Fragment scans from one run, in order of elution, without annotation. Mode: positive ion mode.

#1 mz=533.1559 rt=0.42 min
381.067:5 363.100:8 362.097:100 354.095:6 353.092:45 344.088:9 321.048:11 281.071:17 279.037:9 272.065:35 272.029:2 263.061:20 242.054:3 219.018:2 209.044:3 200.043:24 195.087:6 191.038:32 182.037:5 161.029:2 127.040:2

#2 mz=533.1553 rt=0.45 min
381.066:4 363.099:9 362.097:100 362.032:3 354.094:4 353.092:39 344.084:14 332.088:4 323.079:3 321.049:11 281.072:24 279.043:8 273.068:3 272.065:40 265.058:2 263.061:28 261.026:4 242.054:4 209.047:2 200.043:24 195.087:7 191.040:21 182.037:8 173.030:2 97.026:2 91.037:2

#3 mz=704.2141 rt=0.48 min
366.109:10 365.106:100 362.097:14 325.113:4 163.060:10 145.049:3

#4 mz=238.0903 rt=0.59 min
175.057:10 174.054:32 158.999:4 156.044:7 148.038:11 147.061:14 146.060:100 137.077:7 136.075:29 132.045:26 120.043:22 119.068:5 118.064:56 104.048:5 94.066:5 91.056:7

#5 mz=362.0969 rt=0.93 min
347.099:59 279.038:65 200.045:30 191.036:95 163.058:28 161.029:30 145.049:100 97.028:50 91.039:38 85.028:33

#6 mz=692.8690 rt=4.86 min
677.368:18 676.365:27 570.296:9 473.241:14 471.223:10 465.248:13 450.265:10 394.215:23 374.172:9 365.109:8 351.206:18 326.172:26 318.184:7 297.148:6 296.146:19 295.144:100 268.153:23 267.148:98 247.143:6 245.127:24 228.105:6 227.107:18 219.149:8 217.138:14 204.138:9 171.115:7 169.099:7 120.081:76

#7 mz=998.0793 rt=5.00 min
998.078:100 939.542:10 939.038:12 883.497:8 882.999:15 882.495:16 844.465:9 843.461:15 731.452:11 730.950:14 730.380:13 535.262:16 534.257:59 506.260:9 442.311:7 441.308:28 421.171:10 406.218:10 405.213:44 292.128:8 277.156:15 258.108:36 249.160:26 231.172:14 230.113:10 211.144:8 136.075:9 101.070:11

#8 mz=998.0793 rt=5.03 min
998.080:100 939.542:12 939.043:15 900.484:14 883.003:24 882.491:23 844.465:12 843.460:25 730.947:18 730.377:20 535.258:23 534.255:76 506.259:12 441.308:37 421.172:22 406.216:16 405.213:78 324.231:13 292.129:15 277.156:39 258.109:45 249.159:36 231.169:18 230.113:15 211.145:13 169.133:14 136.075:12 101.072:18

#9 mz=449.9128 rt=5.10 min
448.291:21 447.294:100 217.137:5 134.066:5 133.064:17

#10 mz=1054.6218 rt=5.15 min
1054.621:100 996.087:10 995.585:10 957.546:8 956.543:12 939.541:14 939.034:11 843.462:15 730.949:10 648.342:21 647.340:70 619.344:13 534.256:18 518.298:31 442.313:12 441.306:34 421.171:33 407.267:10 405.213:8 390.239:20 292.129:42 258.109:18 231.171:11 227.175:38 211.143:9 199.181:20 181.097:12 136.076:27

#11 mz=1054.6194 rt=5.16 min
1054.623:100 995.581:16 956.547:22 939.540:19 939.040:17 843.460:14 648.337:22 647.339:95 619.343:14 534.255:28 519.298:14 518.300:28 442.310:14 441.305:40 422.176:14 421.171:58 407.267:22 405.216:21 390.238:31 365.109:16 292.130:65 258.111:17 231.173:13 227.175:58 211.143:16 199.182:26 181.096:13 136.075:41

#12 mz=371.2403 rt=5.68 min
371.242:100 329.191:12

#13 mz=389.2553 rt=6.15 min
322.160:9 321.159:100 304.152:4 303.149:41 283.143:5 266.164:68 265.133:50 248.124:5 247.121:34 241.054:3 229.176:9 229.111:23 224.048:9 223.049:64 211.103:4 198.102:13 189.096:56 167.023:39 155.142:15 149.011:69 131.001:40 121.034:10 112.028:54 99.019:6 95.084:5 93.021:6 85.099:6 71.086:4

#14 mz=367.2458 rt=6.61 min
367.245:100 365.104:25 347.090:2

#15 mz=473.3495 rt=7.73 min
473.345:29 378.226:7 377.221:38 360.217:8 359.211:49 355.219:8 341.195:5 331.733:6 331.239:5 323.230:13 322.731:59 322.226:100 321.196:11 304.188:18 303.183:87 285.242:16 285.173:23 267.166:7 226.131:27 223.049:52 218.132:7 217.128:88 167.022:19 149.012:33 131.001:18 121.034:11 112.027:35 95.086:6

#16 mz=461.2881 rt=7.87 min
461.288:100 373.230:13 317.204:13 145.085:7

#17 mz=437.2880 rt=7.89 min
437.289:100 350.238:3 349.236:11 340.320:4 293.209:13 145.086:5

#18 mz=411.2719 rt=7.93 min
411.272:100 329.200:13 311.188:18 257.210:4

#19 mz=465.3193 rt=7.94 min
465.319:100 463.299:4 462.293:5 377.263:4 355.290:2 321.243:7 208.137:2 145.086:7

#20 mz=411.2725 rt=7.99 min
411.271:76 409.254:5 307.224:5 286.248:13 285.243:100 230.182:5 229.219:11 229.180:17 211.205:9 127.036:18 109.101:5 97.101:6 95.085:7

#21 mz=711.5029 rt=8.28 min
369.252:3 368.250:21 367.246:100 366.268:11 366.110:3 365.266:32 365.106:11

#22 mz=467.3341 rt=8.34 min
467.334:100 465.312:17 464.307:11 323.252:4 140.069:19

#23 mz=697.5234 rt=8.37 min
694.488:2 599.504:2 575.499:2 369.252:5 368.250:26 367.245:100 367.117:2 366.270:8 366.111:6 365.267:53 365.106:58 354.271:6 353.266:22 313.276:2 239.236:3 185.074:3 184.074:19

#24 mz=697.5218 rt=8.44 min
601.519:2 599.500:3 370.252:4 369.253:2 368.249:20 367.247:100 366.111:6 365.105:48 354.269:8 353.265:46 184.071:2

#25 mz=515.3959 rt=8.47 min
513.327:5 405.250:19 388.248:14 387.243:45 371.273:5 359.261:7 353.264:4 351.759:5 351.260:13 350.759:52 350.258:100 349.225:9 332.218:10 331.214:50 314.279:6 314.207:7 313.271:8 313.204:17 240.150:16 232.147:7 231.142:54 223.050:35 167.021:7 149.010:14 131.000:9 121.031:7 112.028:23 95.088:5

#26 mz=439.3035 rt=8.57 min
439.303:100 367.245:2 357.231:2 307.227:3 303.189:2 286.245:11 285.243:68 247.229:2 230.219:2 229.219:6 211.210:3 203.180:2 156.068:2 155.068:24 109.101:2

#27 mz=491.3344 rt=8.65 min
491.334:100 489.323:2 377.262:1 376.255:3 375.253:13 321.234:2 320.227:4 319.225:22 184.075:1 173.117:5

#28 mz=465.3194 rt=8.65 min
465.320:100 377.267:9 369.213:3 368.352:7 322.243:5 321.238:14 311.296:5 283.226:7 145.083:2 121.099:3

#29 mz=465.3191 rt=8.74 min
465.318:100 409.349:20 312.265:6 311.256:19 229.204:7 215.182:7 201.165:13 193.159:8 189.161:9 177.164:6

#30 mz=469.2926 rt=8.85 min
469.293:6 467.536:43 467.328:8 466.536:100 466.324:15

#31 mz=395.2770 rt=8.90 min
395.276:100 367.198:3 331.179:3 275.156:2 258.211:3 257.213:21 199.028:2 195.095:4 189.007:3 187.022:3 183.175:3 177.007:3 174.991:4 173.117:15 173.005:3 145.015:2 142.122:3

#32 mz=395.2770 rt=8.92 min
395.276:100 349.192:3 286.243:2 285.243:7 279.194:2 258.213:3 257.211:12 201.185:3 199.003:2 191.002:5 189.007:7 184.988:2 176.986:2 174.991:5 173.116:12 173.011:2 167.035:2 158.997:2 157.016:2 147.009:2 145.086:4 145.015:3 142.995:2 134.995:1 118.970:2 116.971:6 99.079:2 95.087:2

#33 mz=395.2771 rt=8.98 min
395.277:100 303.185:5 286.243:4 285.242:25 167.069:2 163.026:4 145.086:7 95.083:3

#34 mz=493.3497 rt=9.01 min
493.349:100 491.329:10 378.270:2 377.267:8 349.233:4 337.262:4 322.247:4 321.241:16 293.207:7 283.226:3 265.172:3 201.151:3 186.946:2 184.949:3 173.118:3

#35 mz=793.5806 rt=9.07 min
423.298:4 422.296:26 421.293:100 396.281:7 395.277:27

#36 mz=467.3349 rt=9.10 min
467.336:100 465.317:5 286.247:12 285.243:31 242.286:8 183.098:19

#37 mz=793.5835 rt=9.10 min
423.299:4 422.297:29 421.293:100 396.279:6 395.278:28 366.139:3 204.091:2 184.073:12 168.066:3

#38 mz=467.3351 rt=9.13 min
467.337:100 465.317:32 242.284:13

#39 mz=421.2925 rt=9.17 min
421.293:100 365.105:14 189.003:9 184.069:8

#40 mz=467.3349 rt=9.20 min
467.335:100 465.318:6 314.276:7 313.274:16 286.251:3 285.245:15 181.085:3 155.069:7 97.102:2

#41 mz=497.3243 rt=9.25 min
497.324:56 495.570:41 495.361:5 494.567:100 494.351:3 409.272:3 387.289:3 353.249:2 313.284:3 244.148:4 242.286:3 229.179:2 184.076:5 159.066:3 145.086:4

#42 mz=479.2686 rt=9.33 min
479.268:100 379.287:10 365.113:4 339.289:10 184.075:6

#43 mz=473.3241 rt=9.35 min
473.323:100 357.235:4 339.282:4 336.260:5 335.259:9 301.215:4 173.116:14

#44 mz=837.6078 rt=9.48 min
816.581:3 493.481:6 492.477:11 474.465:2 439.289:6 438.364:7 438.292:29 437.361:23 437.288:100 436.311:9 435.309:35 425.314:2 424.313:13 423.308:59 349.238:3 327.254:5 321.202:2 299.223:5 285.240:2 282.278:3 265.270:3 265.142:3 264.269:18 243.160:3 184.073:3

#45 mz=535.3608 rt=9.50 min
535.361:100 533.374:3 533.344:3 475.335:2 449.321:4 448.313:6 447.309:23 427.347:2 425.328:4 420.282:3 419.276:13 397.294:5 391.250:1 365.104:3 321.235:3 295.222:2 294.212:5 293.209:23 282.275:1 271.233:1 271.191:1 265.175:3 265.145:2 244.166:1 243.158:11 215.127:3 195.086:2 99.080:3

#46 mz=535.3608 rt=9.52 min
535.360:100 533.355:4 475.369:2 475.335:2 449.325:9 448.309:9 447.308:22 427.340:4 425.325:6 419.277:10 409.322:2 397.297:3 391.248:3 365.104:3 333.242:2 323.262:3 322.241:3 321.239:12 295.222:3 294.210:4 293.208:20 271.228:2 243.159:11 215.127:9 145.089:3 140.069:3 132.102:2 99.081:3

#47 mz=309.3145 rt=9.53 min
309.314:42 128.108:35 95.085:100

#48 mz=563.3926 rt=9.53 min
563.392:100 561.372:13 475.339:16 447.312:7 337.236:7 321.241:17 310.313:6 298.276:23 280.268:11 275.201:8 243.160:11

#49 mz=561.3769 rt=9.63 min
561.376:100 559.396:2 501.355:1 475.339:3 474.326:6 473.324:21 453.353:1 452.341:1 451.346:5 446.295:3 445.293:13 424.317:1 423.315:2 321.236:1 320.228:6 319.224:28 291.196:1 279.229:2 265.142:1 261.217:1 244.162:2 243.159:11 189.166:1 147.113:1 132.102:1 109.104:1 99.081:3 95.084:1

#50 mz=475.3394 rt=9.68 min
475.340:100 359.258:2 339.279:2 338.279:2 337.272:12 173.119:6 171.064:2 153.055:2 145.089:2 125.059:2 99.082:3

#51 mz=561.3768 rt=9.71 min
561.378:100 559.396:3 559.356:4 500.372:4 475.335:3 474.324:7 473.323:26 451.338:3 448.266:3 446.301:3 445.292:14 423.309:4 418.272:3 417.263:4 363.168:3 339.294:3 320.225:4 319.224:21 298.274:4 292.191:4 291.192:10 282.279:3 279.231:3 271.191:5 243.159:8 229.177:2 216.099:3 127.115:3

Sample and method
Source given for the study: food metagenome
Acquired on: maXis
Study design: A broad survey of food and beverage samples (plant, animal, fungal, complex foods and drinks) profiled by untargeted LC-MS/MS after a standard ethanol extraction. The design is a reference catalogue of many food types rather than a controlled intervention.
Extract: ethanol-water (9:1)
Setting: liquid
Method: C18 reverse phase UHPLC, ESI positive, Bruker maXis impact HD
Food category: beverage_nonalcoholic
Material: beverage
Dataset: GFOP - Food - Beverage - Data set 1
Keywords: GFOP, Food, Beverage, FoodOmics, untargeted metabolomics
